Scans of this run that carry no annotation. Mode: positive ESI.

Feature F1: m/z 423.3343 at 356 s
132.944 (5), 133.085 (24), 141.162 (18), 144.077 (6), 177.111 (15), 185.187 (6), 200.048 (7), 229.214 (13), 275.234 (7), 283.172 (15), 284.177 (5), 322.309 (100), 323.312 (27), 335.280 (7), 379.303 (5), 415.365 (7), 418.796 (6), 421.266 (6)

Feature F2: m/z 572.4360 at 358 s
93.069 (7), 109.098 (9), 112.085 (7), 133.084 (10), 177.114 (9), 221.137 (17), 227.131 (8), 250.186 (7), 273.242 (10), 309.191 (8), 337.103 (8), 415.247 (12), 511.377 (10), 555.409 (46), 556.413 (7), 557.435 (8), 567.415 (10), 572.435 (100)

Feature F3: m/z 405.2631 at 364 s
105.034 (15), 115.067 (5), 117.069 (5), 151.103 (5), 157.020 (6), 163.075 (24), 164.074 (5), 197.127 (5), 199.198 (6), 201.124 (6), 243.067 (5), 257.204 (5), 263.243 (5), 272.159 (5), 366.122 (5), 366.153 (5), 389.253 (5), 405.260 (100)

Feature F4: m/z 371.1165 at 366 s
105.031 (67), 123.115 (11), 132.062 (10), 163.073 (100), 164.076 (9), 229.196 (11), 230.994 (10), 239.092 (9), 253.012 (10), 283.256 (12), 293.027 (11), 309.084 (10), 341.162 (11), 354.271 (10), 356.291 (12), 368.139 (15), 369.348 (10), 371.113 (57)

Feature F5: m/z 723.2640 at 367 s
125.026 (4), 125.104 (4), 173.136 (5), 184.074 (7), 283.271 (4), 296.201 (5), 327.699 (5), 365.077 (5), 365.130 (7), 366.136 (6), 379.142 (7), 380.046 (4), 381.109 (100), 382.110 (41), 383.111 (11), 391.200 (5), 719.476 (5), 721.466 (11)

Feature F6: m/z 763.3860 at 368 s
146.983 (5), 365.133 (15), 421.231 (100), 422.235 (22)

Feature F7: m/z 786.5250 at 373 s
101.061 (9), 133.086 (19), 135.073 (9), 149.134 (9), 227.201 (56), 228.208 (12), 255.229 (15), 256.235 (10), 415.146 (12), 524.306 (9), 596.834 (12), 631.299 (9), 769.488 (21), 770.502 (11), 782.500 (9), 782.969 (10), 783.522 (18), 786.524 (100)

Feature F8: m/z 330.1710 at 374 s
91.054 (38), 92.056 (12), 104.065 (9), 105.032 (19), 111.086 (9), 119.083 (8), 121.030 (29), 133.102 (7), 149.022 (100), 149.059 (40), 161.132 (7), 205.085 (31), 212.151 (7), 225.128 (7), 271.084 (8), 295.240 (8), 313.247 (8), 314.148 (8)

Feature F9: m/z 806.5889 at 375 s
129.059 (3), 230.118 (3), 255.229 (5), 265.162 (4), 281.243 (5), 283.264 (5), 353.217 (3), 386.215 (3), 397.235 (5), 789.557 (11), 790.568 (8), 791.577 (4), 799.490 (3), 803.439 (3), 804.479 (4), 804.578 (3), 804.981 (3), 806.584 (100)

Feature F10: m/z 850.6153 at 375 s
133.086 (12), 188.145 (10), 235.133 (10), 283.264 (21), 309.189 (17), 338.202 (10), 502.044 (11), 772.212 (11), 833.591 (14), 841.819 (11), 845.573 (10), 846.528 (17), 847.013 (14), 848.505 (24), 848.633 (11), 848.912 (13), 849.016 (12), 850.608 (100)

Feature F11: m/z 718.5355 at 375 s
133.082 (5), 177.109 (6), 221.138 (3), 243.231 (5), 255.229 (5), 283.262 (3), 287.256 (4), 309.189 (3), 365.139 (3), 441.260 (3), 463.362 (3), 547.329 (3), 613.440 (4), 701.501 (18), 702.506 (6), 703.507 (3), 716.919 (3), 718.531 (100)

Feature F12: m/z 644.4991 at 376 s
133.085 (13), 146.088 (5), 177.108 (7), 255.229 (17), 327.207 (4), 351.183 (4), 365.136 (33), 366.137 (6), 367.135 (5), 397.244 (4), 415.245 (5), 459.279 (37), 460.282 (12), 461.301 (4), 627.464 (5), 628.473 (4), 639.409 (5), 644.492 (100)

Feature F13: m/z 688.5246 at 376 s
133.086 (16), 141.112 (10), 155.098 (6), 177.115 (9), 221.135 (7), 255.227 (12), 265.164 (9), 283.262 (7), 396.270 (7), 503.309 (33), 504.312 (16), 616.026 (6), 633.396 (9), 671.501 (16), 680.062 (6), 685.427 (6), 686.414 (6), 688.523 (100)

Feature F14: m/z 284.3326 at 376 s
95.086 (7), 111.113 (5), 117.090 (4), 131.109 (5), 135.117 (4), 138.135 (4), 150.024 (5), 150.134 (5), 169.126 (4), 172.063 (5), 177.093 (4), 185.100 (5), 226.151 (5), 246.230 (4), 256.270 (4), 264.238 (5), 264.929 (4), 284.330 (100)

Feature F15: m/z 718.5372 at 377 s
133.085 (10), 177.112 (11), 221.136 (9), 255.230 (13), 256.237 (13), 265.167 (8), 283.265 (6), 287.264 (7), 397.249 (6), 443.206 (5), 481.258 (7), 547.332 (14), 549.335 (6), 701.508 (23), 702.514 (9), 715.420 (7), 716.412 (7), 718.531 (100)

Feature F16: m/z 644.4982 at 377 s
177.113 (7), 227.206 (13), 255.229 (11), 256.238 (6), 265.164 (8), 279.236 (5), 305.157 (5), 365.134 (34), 366.140 (8), 371.226 (10), 415.259 (9), 459.280 (52), 460.284 (8), 461.286 (6), 627.476 (13), 628.472 (6), 629.422 (6), 644.493 (100)

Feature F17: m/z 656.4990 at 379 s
117.090 (15), 157.123 (43), 197.107 (10), 215.162 (27), 227.199 (51), 239.141 (11), 240.141 (10), 255.231 (36), 265.162 (10), 273.203 (14), 329.213 (21), 331.238 (11), 626.358 (10), 639.464 (27), 640.473 (14), 642.449 (10), 654.392 (11), 656.493 (100)

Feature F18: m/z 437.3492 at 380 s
109.064 (7), 133.087 (19), 166.089 (8), 177.111 (6), 183.096 (6), 227.199 (100), 228.201 (7), 229.196 (8), 237.183 (8), 239.146 (9), 251.105 (7), 276.142 (6), 283.171 (7), 289.130 (6), 341.261 (7), 359.284 (7), 367.703 (6), 421.311 (12)

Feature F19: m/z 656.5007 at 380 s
101.099 (20), 115.079 (28), 133.085 (45), 157.123 (100), 215.164 (27), 227.198 (25), 261.041 (20), 285.857 (20), 327.254 (20), 329.206 (41), 331.265 (22), 349.177 (21), 349.254 (24), 397.240 (20), 467.299 (24), 639.471 (42), 646.708 (24), 653.617 (23)

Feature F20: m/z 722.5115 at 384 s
133.086 (22), 135.077 (11), 265.164 (10), 269.245 (8), 281.247 (9), 283.263 (25), 340.050 (8), 365.136 (15), 366.131 (8), 486.928 (8), 508.421 (8), 525.295 (9), 553.700 (10), 705.476 (22), 706.483 (15), 707.481 (8), 719.425 (9), 722.501 (100)

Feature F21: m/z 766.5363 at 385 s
121.065 (11), 133.084 (25), 163.112 (8), 177.111 (15), 227.145 (9), 283.262 (34), 284.263 (15), 300.204 (8), 335.256 (10), 341.202 (8), 386.288 (8), 428.691 (8), 613.336 (9), 662.076 (8), 750.515 (12), 763.466 (11), 763.526 (8), 766.530 (100)

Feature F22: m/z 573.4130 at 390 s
102.065 (6), 133.085 (8), 155.110 (6), 270.247 (6), 333.185 (7), 463.971 (8), 468.418 (6), 488.276 (6), 558.670 (7), 564.894 (23), 565.400 (33), 569.697 (9), 569.953 (6), 570.381 (17), 570.453 (12), 571.325 (12), 571.457 (18), 573.405 (100)

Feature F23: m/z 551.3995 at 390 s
113.128 (7), 133.084 (15), 144.077 (7), 177.110 (12), 458.789 (11), 459.294 (8), 468.385 (17), 469.382 (13), 470.397 (7), 473.346 (70), 474.341 (8), 542.883 (40), 543.384 (20), 543.885 (10), 544.370 (9), 545.358 (15), 549.366 (10), 551.395 (100)

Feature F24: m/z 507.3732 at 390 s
133.085 (16), 135.112 (6), 177.110 (13), 178.118 (6), 221.142 (11), 298.165 (8), 357.763 (12), 414.759 (7), 424.358 (8), 429.316 (21), 498.853 (52), 499.355 (40), 499.854 (13), 501.332 (29), 501.829 (15), 505.328 (6), 505.861 (7), 507.368 (100)

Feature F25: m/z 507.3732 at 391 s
133.085 (10), 200.096 (5), 221.135 (4), 265.167 (4), 295.691 (4), 302.280 (4), 320.747 (4), 414.758 (7), 415.258 (6), 417.240 (4), 429.315 (8), 498.853 (91), 499.357 (42), 499.856 (14), 501.332 (14), 501.832 (12), 502.342 (6), 507.367 (100)

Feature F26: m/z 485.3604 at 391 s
102.064 (14), 133.084 (15), 134.088 (8), 199.121 (9), 232.132 (12), 239.150 (8), 287.192 (9), 338.739 (9), 465.377 (8), 476.840 (100), 477.341 (84), 477.848 (21), 478.346 (10), 479.319 (60), 479.823 (26), 480.317 (9), 482.405 (18), 483.856 (13)

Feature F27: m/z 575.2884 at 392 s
105.033 (6), 149.058 (11), 163.074 (17), 193.087 (7), 194.093 (5), 318.196 (5), 336.179 (5), 387.278 (5), 432.223 (5), 455.335 (5), 456.347 (6), 471.324 (6), 495.325 (7), 496.427 (5), 525.276 (5), 537.342 (5), 538.333 (6), 575.282 (100)

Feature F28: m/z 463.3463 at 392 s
133.087 (6), 177.110 (8), 232.130 (5), 254.140 (5), 362.219 (10), 370.737 (8), 371.230 (4), 373.210 (9), 446.319 (6), 454.829 (100), 455.330 (46), 455.832 (15), 456.329 (7), 457.306 (28), 457.806 (18), 463.341 (57)

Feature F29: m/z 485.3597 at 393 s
102.067 (14), 133.085 (16), 177.113 (11), 201.164 (11), 384.236 (13), 392.748 (16), 395.228 (19), 407.331 (13), 465.379 (11), 468.330 (14), 476.842 (91), 477.341 (67), 479.320 (35), 479.817 (18), 482.404 (20), 483.417 (13), 483.849 (13), 485.354 (100)

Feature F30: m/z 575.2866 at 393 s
102.069 (10), 105.031 (16), 133.084 (16), 149.061 (16), 163.073 (29), 177.112 (25), 193.086 (33), 239.084 (14), 243.121 (11), 265.160 (16), 419.224 (11), 455.326 (13), 495.387 (24), 496.385 (16), 518.518 (11), 572.463 (14), 573.389 (21), 575.282 (100)

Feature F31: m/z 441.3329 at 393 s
133.085 (13), 177.110 (11), 254.141 (7), 257.247 (6), 338.235 (6), 340.205 (13), 348.721 (11), 351.200 (13), 424.302 (6), 432.815 (100), 433.317 (38), 433.816 (17), 435.293 (55), 435.795 (32), 436.289 (7), 439.376 (6), 439.827 (5), 441.327 (41)

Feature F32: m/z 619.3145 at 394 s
95.046 (4), 133.089 (6), 142.940 (3), 177.110 (4), 239.086 (9), 265.100 (4), 269.248 (4), 270.251 (4), 281.245 (4), 283.263 (6), 325.200 (4), 437.235 (4), 455.341 (6), 499.361 (13), 539.362 (4), 617.405 (4), 617.444 (5), 619.310 (100)

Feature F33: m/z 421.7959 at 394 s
133.085 (24), 177.109 (13), 199.125 (14), 276.155 (16), 318.198 (18), 329.186 (33), 329.679 (26), 402.294 (14), 407.334 (21), 410.801 (35), 411.305 (36), 411.796 (29), 413.281 (100), 413.783 (59), 414.282 (26), 419.275 (24), 419.827 (13), 421.796 (54)

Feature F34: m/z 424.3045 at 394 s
133.084 (36), 144.078 (16), 163.073 (19), 166.089 (16), 177.111 (29), 221.136 (37), 232.129 (16), 243.150 (18), 329.186 (50), 329.687 (25), 340.208 (25), 407.336 (30), 413.281 (100), 413.782 (60), 414.286 (23), 421.263 (32), 421.793 (56), 422.290 (36)

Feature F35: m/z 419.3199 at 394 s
133.084 (15), 163.077 (12), 177.114 (18), 210.113 (15), 257.244 (14), 265.166 (12), 318.189 (35), 326.712 (11), 329.187 (59), 402.293 (14), 409.800 (13), 410.803 (100), 411.304 (43), 411.814 (22), 413.280 (97), 413.783 (48), 417.334 (12), 419.317 (31)

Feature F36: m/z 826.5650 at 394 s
111.044 (3), 133.082 (8), 134.109 (3), 263.149 (3), 283.262 (11), 284.265 (4), 355.327 (3), 371.224 (5), 393.215 (3), 459.269 (4), 762.569 (3), 807.550 (3), 822.608 (14), 823.602 (18), 824.199 (5), 824.508 (5), 824.590 (7), 826.557 (100)

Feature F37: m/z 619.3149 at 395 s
133.084 (14), 239.087 (9), 244.123 (6), 255.230 (6), 265.089 (7), 269.246 (10), 283.122 (7), 283.265 (18), 319.218 (5), 371.229 (5), 499.360 (13), 500.368 (12), 539.414 (6), 540.422 (8), 613.344 (6), 615.484 (7), 617.282 (6), 619.310 (100)

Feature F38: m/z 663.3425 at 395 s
133.085 (4), 177.109 (4), 239.086 (7), 240.086 (4), 281.247 (5), 283.263 (9), 309.121 (5), 361.881 (4), 365.129 (8), 371.239 (4), 539.362 (4), 543.386 (24), 544.387 (14), 545.407 (4), 559.371 (5), 561.395 (4), 583.373 (4), 663.335 (100)

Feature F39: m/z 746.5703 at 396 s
133.083 (12), 177.111 (7), 221.138 (8), 265.166 (7), 283.177 (8), 283.261 (17), 284.266 (7), 437.228 (7), 514.270 (7), 649.447 (22), 650.448 (7), 729.527 (22), 730.531 (15), 731.095 (6), 738.467 (7), 738.992 (9), 739.480 (8), 746.559 (100)

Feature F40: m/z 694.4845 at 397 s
117.086 (7), 133.083 (11), 157.121 (33), 158.125 (7), 177.112 (13), 215.162 (9), 221.137 (6), 265.173 (5), 283.264 (19), 284.266 (7), 325.935 (6), 551.313 (6), 595.883 (6), 677.870 (6), 690.525 (7), 691.436 (7), 691.530 (7), 694.478 (100)

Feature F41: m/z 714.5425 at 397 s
119.085 (9), 133.087 (10), 157.122 (41), 175.133 (10), 181.087 (9), 215.162 (24), 216.165 (12), 239.147 (9), 283.263 (36), 308.266 (10), 331.245 (10), 627.119 (10), 649.459 (10), 697.509 (17), 700.470 (13), 706.930 (11), 712.988 (12), 714.534 (100)

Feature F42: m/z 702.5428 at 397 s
133.085 (14), 177.108 (7), 207.056 (6), 235.109 (6), 261.176 (7), 271.267 (6), 283.263 (27), 315.292 (6), 371.334 (6), 503.305 (6), 587.409 (11), 605.423 (100), 606.422 (37), 685.514 (16), 686.510 (10), 697.730 (6), 700.504 (6), 702.537 (97)

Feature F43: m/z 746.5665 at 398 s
203.110 (7), 221.135 (9), 254.136 (9), 269.243 (9), 283.259 (23), 284.269 (11), 397.226 (7), 437.234 (9), 645.491 (9), 646.491 (8), 649.447 (100), 650.452 (46), 651.457 (12), 652.472 (13), 729.538 (16), 730.526 (8), 741.467 (9), 746.562 (88)

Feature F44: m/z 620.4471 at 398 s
133.085 (17), 144.079 (5), 199.125 (5), 219.121 (6), 221.135 (17), 223.146 (6), 241.817 (5), 255.227 (5), 283.262 (6), 284.269 (8), 309.192 (5), 327.198 (5), 481.256 (5), 532.977 (5), 557.215 (5), 564.387 (6), 618.308 (5), 620.441 (100)

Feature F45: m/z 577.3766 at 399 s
109.100 (8), 163.072 (11), 164.072 (8), 177.112 (21), 191.136 (8), 233.068 (13), 239.232 (11), 255.232 (14), 265.164 (10), 283.177 (8), 283.260 (31), 295.691 (9), 331.170 (10), 379.175 (12), 506.048 (9), 518.381 (8), 575.411 (100), 577.370 (69)

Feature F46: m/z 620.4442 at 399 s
95.080 (5), 111.042 (5), 133.084 (12), 149.083 (5), 161.117 (5), 177.109 (11), 221.138 (12), 283.263 (40), 284.269 (8), 311.307 (5), 401.264 (6), 415.250 (6), 481.259 (6), 503.303 (5), 574.024 (6), 609.024 (5), 612.724 (5), 620.442 (100)

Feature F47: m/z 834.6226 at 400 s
117.091 (5), 133.085 (5), 168.103 (4), 177.111 (4), 239.233 (4), 283.262 (16), 284.263 (4), 312.298 (4), 437.238 (4), 737.504 (8), 738.512 (5), 817.582 (11), 818.587 (5), 827.033 (4), 827.544 (4), 829.520 (7), 832.589 (4), 834.614 (100)

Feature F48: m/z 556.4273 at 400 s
133.085 (18), 134.090 (11), 161.120 (6), 177.111 (8), 213.217 (8), 221.134 (12), 252.178 (6), 255.229 (6), 257.246 (7), 283.269 (8), 301.270 (8), 371.226 (20), 372.232 (6), 539.412 (100), 540.422 (18), 541.426 (8), 549.896 (6), 553.415 (8)

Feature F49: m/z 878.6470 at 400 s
113.127 (5), 265.165 (4), 283.262 (18), 284.265 (5), 365.210 (4), 482.272 (5), 679.384 (4), 763.386 (4), 781.532 (9), 782.528 (6), 783.522 (5), 862.612 (9), 871.059 (7), 871.552 (4), 872.067 (6), 874.037 (4), 874.558 (4), 878.639 (100)

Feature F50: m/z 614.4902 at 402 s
133.085 (11), 173.151 (14), 177.112 (14), 199.088 (7), 221.142 (10), 231.195 (8), 233.069 (6), 240.242 (6), 283.263 (18), 284.266 (16), 289.234 (8), 315.286 (5), 337.103 (5), 415.250 (13), 597.457 (33), 598.464 (14), 612.357 (6), 614.484 (100)

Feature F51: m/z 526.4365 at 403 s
111.115 (11), 115.113 (9), 133.084 (20), 177.109 (7), 183.213 (9), 221.136 (8), 239.148 (9), 283.176 (8), 283.261 (17), 315.288 (9), 327.200 (51), 328.202 (12), 428.242 (7), 509.402 (100), 510.406 (43), 511.411 (10), 523.973 (9), 526.430 (85)

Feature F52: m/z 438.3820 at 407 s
127.149 (5), 133.085 (23), 177.114 (9), 183.212 (8), 184.212 (5), 221.137 (7), 239.148 (100), 240.151 (14), 355.281 (12), 356.284 (11), 357.296 (5), 421.351 (78), 422.356 (15), 423.363 (5)

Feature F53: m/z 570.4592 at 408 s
133.085 (20), 177.111 (17), 183.211 (6), 221.136 (5), 227.235 (5), 255.229 (8), 265.161 (8), 271.259 (6), 283.175 (6), 283.262 (24), 309.190 (5), 315.287 (7), 371.229 (34), 372.227 (9), 553.430 (69), 554.436 (24), 568.329 (6), 570.456 (100)

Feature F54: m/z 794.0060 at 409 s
133.085 (15), 177.111 (5), 199.096 (6), 221.135 (5), 255.229 (6), 283.262 (100), 284.266 (18), 305.155 (6), 481.266 (5), 525.290 (4), 783.008 (4), 783.508 (9), 790.587 (16), 791.525 (44), 791.591 (10), 792.029 (39), 793.999 (57)

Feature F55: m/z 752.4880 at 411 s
133.084 (8), 155.066 (5), 157.120 (5), 177.112 (6), 283.262 (100), 284.264 (23), 481.262 (8), 525.284 (5), 741.458 (6), 741.956 (5), 742.456 (5), 743.973 (4), 748.502 (13), 749.000 (6), 749.446 (8), 749.971 (59), 750.475 (47), 750.974 (33)

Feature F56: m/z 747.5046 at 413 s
133.085 (10), 177.112 (4), 283.171 (5), 283.262 (100), 284.264 (16), 311.294 (5), 437.232 (8), 738.981 (7), 739.486 (11), 741.446 (4), 747.496 (75)

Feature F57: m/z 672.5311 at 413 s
115.111 (11), 159.143 (6), 173.153 (45), 174.158 (10), 177.112 (9), 199.136 (5), 231.194 (33), 232.200 (5), 239.236 (5), 283.261 (43), 289.237 (7), 309.278 (9), 331.180 (6), 337.104 (5), 347.275 (6), 655.492 (23), 656.500 (7), 672.523 (100)

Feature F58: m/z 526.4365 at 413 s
133.085 (49), 145.121 (7), 161.125 (6), 177.113 (16), 183.211 (10), 221.137 (13), 227.235 (10), 271.258 (6), 283.176 (7), 315.288 (21), 327.202 (72), 328.205 (16), 329.206 (7), 509.404 (100), 510.409 (37), 511.404 (16), 523.973 (6), 526.430 (95)

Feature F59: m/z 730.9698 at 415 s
133.085 (12), 155.070 (7), 177.112 (7), 255.230 (22), 283.262 (100), 284.266 (24), 331.170 (5), 375.196 (8), 437.241 (6), 481.253 (6), 713.502 (6), 714.507 (5), 719.455 (20), 719.946 (10), 720.452 (7), 727.958 (18), 728.466 (19), 728.970 (15)

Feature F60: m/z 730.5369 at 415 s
133.085 (12), 137.062 (7), 177.110 (7), 255.230 (48), 256.234 (8), 283.261 (100), 284.264 (27), 287.147 (8), 437.226 (7), 686.417 (7), 719.446 (22), 719.949 (15), 720.452 (9), 727.434 (13), 727.966 (15), 728.466 (21), 728.967 (12), 730.527 (34)

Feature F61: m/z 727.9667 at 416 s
109.102 (5), 133.086 (9), 177.112 (11), 255.229 (39), 256.234 (7), 283.187 (5), 283.262 (100), 284.266 (21), 285.271 (5), 287.149 (5), 393.207 (7), 569.318 (4), 716.964 (5), 719.461 (10), 725.481 (41), 725.989 (38), 727.962 (46)

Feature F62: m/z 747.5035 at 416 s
133.085 (21), 139.074 (6), 177.110 (5), 243.124 (6), 283.261 (100), 284.265 (30), 311.287 (6), 332.185 (6), 349.183 (5), 437.230 (6), 481.263 (7), 525.291 (6), 738.982 (6), 739.474 (10), 741.459 (10), 743.478 (7), 744.423 (5), 747.495 (71)

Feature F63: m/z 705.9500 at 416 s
133.085 (12), 199.098 (6), 283.175 (6), 283.262 (100), 284.268 (24), 327.197 (9), 365.138 (12), 525.294 (6), 694.957 (9), 695.462 (11), 697.442 (12), 697.954 (6), 702.534 (29), 703.473 (39), 703.535 (28), 703.973 (40), 704.315 (6), 705.947 (53)

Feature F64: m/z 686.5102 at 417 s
133.085 (32), 243.119 (14), 255.231 (100), 256.233 (12), 283.261 (88), 284.265 (19), 285.268 (12), 375.201 (13), 393.209 (9), 415.258 (9), 463.253 (9), 669.478 (26), 670.487 (9), 671.476 (9), 675.924 (20), 676.433 (9), 683.930 (36), 686.502 (65)

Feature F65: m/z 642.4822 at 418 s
134.090 (12), 168.111 (14), 177.110 (21), 178.113 (13), 221.134 (19), 255.230 (100), 256.231 (12), 283.262 (91), 284.265 (22), 287.152 (13), 311.292 (19), 325.190 (12), 327.198 (12), 385.254 (12), 387.312 (12), 625.457 (26), 626.456 (14), 642.475 (64)

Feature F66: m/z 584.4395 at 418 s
105.035 (8), 109.098 (16), 115.111 (16), 141.116 (9), 170.120 (9), 173.153 (20), 255.231 (9), 281.248 (15), 283.261 (22), 300.211 (8), 309.276 (10), 310.281 (8), 459.282 (9), 467.972 (10), 470.302 (9), 580.358 (10), 582.676 (9), 584.436 (100)

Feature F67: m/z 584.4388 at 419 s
102.065 (8), 115.113 (23), 125.093 (11), 173.154 (21), 177.110 (9), 231.193 (23), 232.201 (12), 255.230 (15), 276.152 (10), 281.243 (9), 283.258 (15), 309.278 (13), 335.859 (7), 371.230 (11), 501.361 (9), 567.437 (7), 582.381 (7), 584.435 (100)

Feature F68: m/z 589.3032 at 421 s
113.136 (6), 133.085 (11), 146.103 (7), 221.136 (10), 239.233 (8), 271.270 (8), 283.263 (13), 284.267 (7), 309.274 (9), 311.290 (23), 314.878 (7), 316.697 (6), 469.338 (8), 509.345 (7), 509.396 (16), 510.409 (10), 583.028 (7), 589.296 (100)

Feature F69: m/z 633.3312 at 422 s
133.087 (7), 177.111 (6), 199.127 (4), 221.141 (7), 243.119 (3), 265.167 (4), 283.261 (9), 287.145 (4), 309.273 (4), 311.291 (6), 312.298 (3), 371.220 (3), 513.377 (21), 529.373 (4), 622.935 (7), 630.239 (10), 631.458 (6), 633.324 (100)

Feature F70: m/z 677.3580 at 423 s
195.066 (4), 239.086 (8), 265.096 (3), 265.161 (3), 283.107 (3), 283.259 (9), 287.147 (4), 311.303 (3), 365.138 (8), 375.209 (4), 557.403 (19), 558.406 (8), 575.413 (3), 577.414 (3), 658.750 (3), 673.431 (3), 675.457 (7), 677.353 (100)

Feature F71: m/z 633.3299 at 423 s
131.068 (16), 133.085 (17), 141.113 (7), 177.108 (14), 243.121 (8), 283.262 (10), 311.297 (13), 377.208 (8), 384.790 (7), 393.792 (10), 507.355 (7), 513.374 (30), 553.431 (12), 623.431 (10), 625.411 (9), 630.241 (12), 631.238 (9), 633.326 (100)

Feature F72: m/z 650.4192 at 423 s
139.057 (10), 177.113 (15), 233.168 (10), 243.148 (10), 311.295 (43), 337.104 (28), 365.132 (23), 466.072 (10), 488.061 (10), 553.430 (26), 554.427 (16), 570.455 (100), 571.461 (45), 572.462 (22), 575.411 (18), 602.924 (11), 644.060 (11), 647.435 (10)

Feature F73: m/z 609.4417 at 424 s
133.084 (12), 273.847 (8), 311.293 (11), 312.299 (10), 319.236 (9), 395.360 (13), 427.178 (9), 526.435 (15), 527.427 (14), 531.384 (69), 532.388 (22), 590.657 (8), 600.925 (20), 601.440 (9), 603.894 (13), 607.048 (11), 607.372 (9), 609.434 (100)

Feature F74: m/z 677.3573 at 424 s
133.084 (6), 239.084 (4), 265.106 (4), 283.262 (8), 287.145 (4), 297.283 (4), 320.178 (4), 331.171 (4), 337.103 (6), 365.130 (7), 557.403 (24), 558.405 (15), 597.458 (5), 674.429 (4), 674.520 (5), 675.407 (4), 675.465 (9), 677.352 (100)

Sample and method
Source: Homo sapiens
Instrument: maXis
Study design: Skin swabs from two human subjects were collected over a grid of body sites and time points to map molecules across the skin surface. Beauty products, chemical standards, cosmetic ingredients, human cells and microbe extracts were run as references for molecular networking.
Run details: material: skin swab
Dataset: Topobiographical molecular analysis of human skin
